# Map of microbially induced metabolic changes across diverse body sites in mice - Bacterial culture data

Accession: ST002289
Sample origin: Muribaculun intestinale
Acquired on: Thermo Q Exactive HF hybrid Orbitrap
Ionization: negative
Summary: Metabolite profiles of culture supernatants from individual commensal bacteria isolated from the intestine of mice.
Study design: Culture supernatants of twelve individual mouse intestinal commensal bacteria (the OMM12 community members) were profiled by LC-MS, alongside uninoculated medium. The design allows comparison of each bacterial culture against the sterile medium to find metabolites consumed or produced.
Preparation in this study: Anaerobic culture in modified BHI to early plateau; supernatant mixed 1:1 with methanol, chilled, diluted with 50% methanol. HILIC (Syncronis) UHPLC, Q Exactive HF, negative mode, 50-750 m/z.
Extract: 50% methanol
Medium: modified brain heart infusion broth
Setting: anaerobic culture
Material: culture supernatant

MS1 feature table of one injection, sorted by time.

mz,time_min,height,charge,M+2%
498.782,3.34,1.0e4,-,-
332.085,3.34,9.9e3,-,-
83.025,3.36,4.8e4,-,-
153.868,3.36,3.1e4,-,-
144.890,3.36,1.2e4,-,-
100.914,3.37,2.7e4,-,-
115.897,3.37,2.4e4,-,-
243.043,3.38,1.0e4,-,-
193.815,3.39,2.7e4,-,-
279.058,3.39,2.7e4,-,-
318.069,3.39,1.1e4,-,-
222.810,3.41,1.1e4,-,-
195.050,3.42,9.8e3,-,-
218.102,3.44,8.4e4,-,-
201.801,3.44,5.3e4,-,-
195.811,3.44,3.0e4,-,-
250.071,3.44,1.3e4,-,-
329.134,3.46,4.1e4,1,-
246.846,3.46,3.6e4,-,-
109.999,3.46,3.4e4,-,-
281.074,3.46,1.5e4,-,-
118.926,3.46,1.4e4,-,-
125.928,3.46,1.2e4,-,-
248.843,3.46,1.2e4,-,-
289.742,3.46,1.1e4,-,-
325.139,3.46,1.0e4,-,-
253.793,3.46,1.0e4,-,-
243.097,3.47,4.6e4,1,-
121.981,3.47,3.5e4,-,-
212.055,3.47,2.6e4,-,-
107.956,3.47,1.6e4,-,-
157.025,3.48,2.0e4,-,-
226.829,3.51,5.0e4,-,-
224.802,3.51,3.7e4,-,-
247.809,3.51,3.6e4,-,-
249.807,3.51,1.7e4,-,-
380.712,3.51,1.6e4,-,-
158.045,3.51,1.5e4,-,-
226.801,3.51,1.3e4,-,-
287.745,3.51,1.2e4,-,-
93.009,3.51,1.0e4,-,-
244.849,3.52,3.2e4,-,-
266.063,3.52,2.9e4,-,-
144.045,3.52,1.3e4,-,-
180.878,3.52,1.3e4,-,-
209.066,3.52,1.2e4,-,-
351.079,3.52,1.0e4,-,-
276.111,3.52,9.9e3,-,-
103.040,3.53,5.5e4,-,-
100.926,3.53,2.9e4,-,-
240.134,3.54,7.3e4,1,-
59.996,3.54,1.5e4,-,-
273.901,3.54,1.3e4,-,-
98.949,3.56,3.5e4,-,-
222.810,3.56,2.4e4,-,-
326.109,3.56,1.1e4,-,-
286.139,3.56,1.0e4,-,-
61.988,3.57,5.4e4,-,-
160.061,3.57,2.6e4,-,-
100.926,3.57,2.4e4,-,-
274.118,3.57,1.5e4,-,-
346.103,3.57,1.2e4,-,-
96.960,3.58,4.5e4,-,-
124.954,3.58,2.4e4,-,-
115.897,3.58,1.6e4,-,-
129.019,3.59,4.6e4,-,-
243.080,3.61,1.3e4,-,-
220.064,3.61,1.0e4,-,-
174.076,3.62,2.2e4,-,-
238.020,3.62,9.8e3,-,-
85.999,3.63,9.5e4,-,-
102.019,3.64,5.6e4,-,-
173.045,3.64,1.8e4,-,-
318.108,3.65,2.0e4,-,-
272.103,3.67,2.7e4,-,-
306.069,3.67,2.0e4,-,-
200.069,3.67,1.5e4,-,-
241.079,3.67,1.3e4,-,-
257.030,3.67,1.2e4,-,-
267.059,3.68,6.4e4,1,-
222.810,3.68,3.3e4,-,-
107.025,3.68,3.2e4,-,-
100.915,3.68,2.3e4,-,-
221.053,3.68,2.0e4,-,-
174.040,3.68,2.0e4,-,-
284.087,3.68,1.8e4,-,-
258.108,3.68,1.6e4,-,-
373.171,3.68,1.2e4,-,-
94.004,3.69,9.2e4,-,-
93.009,3.69,3.5e4,-,-
298.996,3.69,2.1e4,-,-
251.950,3.69,1.9e4,-,-
351.104,3.69,1.9e4,-,-
373.086,3.69,1.6e4,-,-
399.150,3.69,1.5e4,-,-
248.956,3.69,9.6e3,-,-
422.116,3.69,9.6e3,-,-
379.134,3.70,3.4e4,1,-
303.058,3.70,2.8e4,-,-
325.040,3.70,2.7e4,-,-
224.055,3.70,1.7e4,-,-
155.082,3.70,1.6e4,-,-
318.937,3.70,1.6e4,-,-
286.927,3.70,1.3e4,-,-
188.981,3.70,9.7e3,-,-
225.914,3.71,7.0e4,-,-
173.007,3.71,6.5e4,-,-
236.092,3.71,5.6e4,1,-
296.955,3.71,5.4e4,1,-
258.023,3.71,3.2e4,1,-
208.984,3.71,2.5e4,-,-
337.958,3.71,2.3e4,-,-
178.871,3.71,1.8e4,-,-
231.043,3.71,1.5e4,-,-
138.055,3.71,1.2e4,-,-
196.072,3.71,1.1e4,-,-
219.012,3.72,7.4e4,1,-
155.034,3.72,4.6e4,-,-
108.020,3.72,3.8e4,-,-
59.013,3.72,1.4e4,-,-
176.874,3.74,5.7e4,-,-
306.093,3.74,4.9e4,1,-
263.038,3.74,1.3e4,-,-
210.981,3.74,1.1e4,-,-
216.853,3.74,9.7e3,-,-
100.952,3.75,1.7e4,-,-
119.036,3.75,1.7e4,-,-
162.022,3.75,1.2e4,-,-
151.060,3.76,3.8e4,-,-
116.035,3.77,5.7e4,-,-
222.810,3.78,5.8e4,-,-
89.009,3.78,9.8e3,-,-
117.928,3.81,7.6e4,-,-
267.856,3.81,4.1e4,-,-
231.076,3.81,1.8e4,-,-
285.054,3.81,1.0e4,-,-
215.103,3.82,3.2e4,-,-
151.947,3.83,1.3e4,-,-
93.009,3.84,6.7e4,-,-
148.007,3.84,3.8e4,-,-
222.810,3.86,6.6e4,-,-
309.173,3.86,1.9e4,1,-
230.066,3.86,1.8e4,-,-
93.045,3.87,1.0e5,-,-
269.853,3.87,2.3e4,-,-
353.199,3.87,9.6e3,-,-
159.077,3.88,6.6e4,-,-
290.862,3.88,4.9e4,-,-
270.941,3.88,3.1e4,-,-
216.821,3.88,1.5e4,-,-
297.934,3.88,1.2e4,-,-
224.936,3.88,1.1e4,-,-
292.859,3.89,1.4e4,-,-
193.071,3.89,1.2e4,-,-
245.817,3.91,3.5e4,-,-
325.118,3.91,2.2e4,-,-
129.016,3.91,2.1e4,-,-
229.047,3.91,2.0e4,-,-
299.033,3.91,1.3e4,-,-
183.847,3.92,4.2e4,-,-
313.868,3.92,3.3e4,-,-
185.844,3.92,2.7e4,-,-
156.066,3.92,2.1e4,-,-
206.854,3.93,8.9e4,-,-
229.860,3.93,7.2e4,-,-
186.903,3.93,5.9e4,-,-
159.896,3.93,5.1e4,-,-
256.093,3.93,4.7e4,1,-
285.839,3.93,4.7e4,-,-
262.833,3.93,4.5e4,-,-
200.880,3.93,4.1e4,-,-
142.913,3.93,3.3e4,-,-
159.899,3.93,3.3e4,1,-
274.857,3.93,3.2e4,-,-
293.178,3.93,3.0e4,-,-
182.873,3.93,2.4e4,-,-
239.827,3.93,2.3e4,-,-
121.913,3.93,2.0e4,-,-
288.834,3.93,1.8e4,-,-
97.968,3.93,1.7e4,-,-
197.886,3.93,1.6e4,-,-
215.875,3.93,1.3e4,-,-
240.079,3.93,1.3e4,-,-
159.915,3.93,1.3e4,-,-
245.815,3.93,1.1e4,-,-
123.911,3.93,1.0e4,-,-
155.906,3.94,6.5e4,-,-
203.905,3.94,3.8e4,-,-
268.821,3.94,3.2e4,-,-
208.851,3.94,2.3e4,-,-
211.091,3.94,1.7e4,-,-
343.081,3.94,1.5e4,-,-
202.898,3.94,1.4e4,-,-
183.885,3.94,1.4e4,-,-
265.828,3.94,1.2e4,-,-
251.851,3.95,1.9e4,-,-
196.097,3.95,1.5e4,-,-
242.826,3.95,9.7e3,-,-
301.833,3.95,9.6e3,-,-
276.053,3.97,3.2e4,-,-
114.056,3.97,1.8e4,-,-
157.870,3.97,1.8e4,-,-
89.040,3.97,1.4e4,-,-
236.894,3.97,1.0e4,-,-
222.810,3.98,6.3e4,-,-
187.072,3.98,6.2e4,-,-
113.035,3.98,4.8e4,-,-
249.807,3.98,3.5e4,-,-
216.087,3.98,2.8e4,-,-
162.838,3.98,2.4e4,-,-
143.046,3.98,2.4e4,-,-
160.841,3.98,2.4e4,-,-
264.086,3.98,1.2e4,-,-
184.072,3.99,3.6e4,-,-
267.856,3.99,3.2e4,-,-
201.087,3.99,2.1e4,-,-
238.032,3.99,1.6e4,-,-
299.918,3.99,1.2e4,-,-
146.045,4.00,3.5e4,-,-
157.871,4.00,3.2e4,-,-
292.081,4.00,2.3e4,-,-
108.935,4.00,2.1e4,-,-
184.061,4.00,1.7e4,-,-
247.108,4.00,1.7e4,-,-
257.818,4.00,1.6e4,-,-
352.150,4.00,1.1e4,-,-
136.862,4.00,9.6e3,-,-
296.099,4.02,9.5e4,1,-
477.102,4.02,1.4e4,-,-
146.982,4.02,1.4e4,-,-
213.888,4.02,1.1e4,-,-
310.095,4.02,1.0e4,-,-
249.087,4.03,1.0e5,1,-
312.191,4.03,4.5e4,-,-
244.849,4.03,3.4e4,-,-
246.846,4.03,3.3e4,-,-
219.076,4.03,2.1e4,-,-
255.821,4.03,1.8e4,-,-
248.059,4.03,1.6e4,-,-
320.124,4.03,1.2e4,-,-
201.037,4.03,1.2e4,-,-
289.742,4.03,1.1e4,-,-
157.967,4.03,1.0e4,-,-
286.070,4.03,1.0e4,-,-
102.056,4.03,9.9e3,-,-
175.957,4.03,9.7e3,-,-
274.118,4.04,9.9e4,1,-
295.092,4.04,8.6e4,1,11
100.926,4.04,4.7e4,-,-
153.868,4.04,2.1e4,-,-
347.090,4.04,1.3e4,-,-
110.933,4.04,1.1e4,-,-
285.063,4.04,9.9e3,-,-
387.164,4.06,4.1e4,1,-
257.113,4.06,2.5e4,-,-
183.040,4.06,2.5e4,-,-
380.712,4.06,1.2e4,-,-
275.064,4.06,1.2e4,-,-
287.745,4.06,1.1e4,-,-
292.093,4.07,1.1e4,-,-
314.134,4.07,9.7e3,-,-
227.103,4.08,8.5e4,1,-
244.081,4.08,2.1e4,-,-
269.853,4.08,1.9e4,-,-
93.009,4.08,9.6e3,-,-
107.025,4.09,2.9e4,-,-
278.827,4.09,1.1e4,-,-
387.139,4.09,1.1e4,-,-
321.063,4.10,1.4e4,-,-
121.051,4.10,1.3e4,-,-
157.050,4.10,1.0e4,-,-
182.990,4.12,6.5e4,-,-
239.827,4.12,1.2e4,-,-
309.069,4.12,1.1e4,-,-
318.736,4.13,8.4e4,-,-
212.038,4.13,5.0e4,-,-
172.961,4.13,1.6e4,-,-
168.066,4.13,1.6e4,-,-
242.854,4.13,1.5e4,-,-
260.933,4.13,1.4e4,-,-
309.173,4.13,1.3e4,-,-
227.016,4.13,1.0e4,-,-
258.923,4.13,9.5e3,-,-
443.642,4.13,9.4e3,-,-
226.829,4.14,8.2e4,-,-
82.954,4.14,3.7e4,-,-
421.144,4.14,3.1e4,-,-
183.847,4.14,2.4e4,-,-
198.022,4.14,2.4e4,-,-
311.097,4.14,2.1e4,-,-
245.817,4.14,1.6e4,-,-
185.844,4.14,1.5e4,-,-
214.928,4.14,1.5e4,-,-
439.218,4.14,1.4e4,-,-
351.706,4.14,1.1e4,-,-
222.076,4.15,3.5e4,-,-
226.801,4.15,3.2e4,-,-
215.103,4.15,1.1e4,-,-
293.178,4.16,3.0e4,-,-
197.092,4.16,2.3e4,-,-
228.798,4.16,1.4e4,-,-
188.056,4.16,1.3e4,-,-
299.113,4.17,3.2e4,-,-
89.040,4.17,1.9e4,-,-
83.014,4.17,9.6e3,-,-
339.896,4.18,3.7e4,-,-
213.087,4.18,3.0e4,-,-
179.099,4.18,2.3e4,-,-
201.876,4.18,1.9e4,-,-
157.930,4.18,1.5e4,-,-
207.038,4.18,1.3e4,-,-
345.119,4.18,1.2e4,-,-
265.147,4.19,5.8e4,1,-
132.900,4.19,5.2e4,-,-
328.186,4.19,2.8e4,-,-
292.859,4.19,1.6e4,-,-
158.903,4.19,1.3e4,-,-
202.898,4.19,1.1e4,-,-
191.049,4.20,6.9e4,-,-
148.043,4.20,6.0e4,-,-
314.113,4.20,3.0e4,-,-
159.899,4.20,2.8e4,-,-
334.998,4.20,2.7e4,-,-
412.171,4.20,2.7e4,1,-
89.008,4.20,2.2e4,-,-
371.111,4.20,2.1e4,-,-
279.980,4.20,1.6e4,-,-
58.979,4.20,1.1e4,-,-
123.911,4.20,9.6e3,-,-
181.876,4.20,9.6e3,-,-
391.134,4.22,6.7e4,1,-
253.043,4.22,4.9e4,-,-
151.060,4.22,3.3e4,-,-
390.869,4.22,2.2e4,-,-
390.178,4.22,2.1e4,-,-
284.980,4.22,1.9e4,-,-
102.027,4.22,1.6e4,-,-
411.223,4.22,1.1e4,-,-
73.029,4.22,1.1e4,-,-
243.014,4.22,1.1e4,-,-
197.886,4.22,1.1e4,-,-
445.209,4.22,1.0e4,-,-
115.934,4.22,1.0e4,-,-
259.036,4.22,9.5e3,-,-
182.873,4.23,5.2e4,-,-
388.186,4.23,5.1e4,-,-
125.024,4.23,3.8e4,-,-
305.916,4.23,3.2e4,-,-
424.030,4.23,2.8e4,-,-
197.066,4.23,2.8e4,-,-
326.926,4.23,2.5e4,-,-
141.066,4.23,2.2e4,-,-
392.981,4.23,1.6e4,-,-
167.836,4.23,1.4e4,-,-
292.054,4.23,1.2e4,-,-
307.970,4.23,1.0e4,-,-
282.082,4.23,1.0e4,-,-
313.868,4.24,9.1e4,-,-
186.903,4.24,8.0e4,-,-
274.857,4.24,7.7e4,-,-
84.951,4.24,7.6e4,-,-
290.862,4.24,6.8e4,-,-
232.931,4.24,6.5e4,1,-
238.038,4.24,6.4e4,-,-
155.906,4.24,6.0e4,-,-
206.854,4.24,5.4e4,-,-
159.896,4.24,5.3e4,-,-
225.913,4.24,5.0e4,-,-
203.905,4.24,4.7e4,-,-
229.860,4.24,4.4e4,-,-
349.932,4.24,4.3e4,-,-
341.893,4.24,3.9e4,-,-
293.048,4.24,3.9e4,-,-
263.016,4.24,3.6e4,-,-
262.833,4.24,3.1e4,-,-
285.839,4.24,3.1e4,-,-
287.087,4.24,2.9e4,-,-
308.097,4.24,2.9e4,-,-
301.103,4.24,2.9e4,-,-
251.851,4.24,2.9e4,-,-
200.880,4.24,2.5e4,-,-
259.900,4.24,2.4e4,-,-
121.913,4.24,2.2e4,-,-
343.081,4.24,2.2e4,-,-
301.833,4.24,2.0e4,-,-
324.839,4.24,2.0e4,-,-
268.821,4.24,1.9e4,-,-
241.860,4.24,1.9e4,-,-
201.051,4.24,1.8e4,-,-
248.858,4.24,1.8e4,-,-
291.097,4.24,1.7e4,-,-
385.908,4.24,1.7e4,-,-
315.864,4.24,1.6e4,-,-
159.915,4.24,1.4e4,-,-
399.169,4.24,1.3e4,-,-
208.851,4.24,1.2e4,-,-
412.029,4.24,1.2e4,-,-
125.963,4.24,1.1e4,-,-
216.882,4.24,1.1e4,-,-
393.186,4.24,1.1e4,-,-
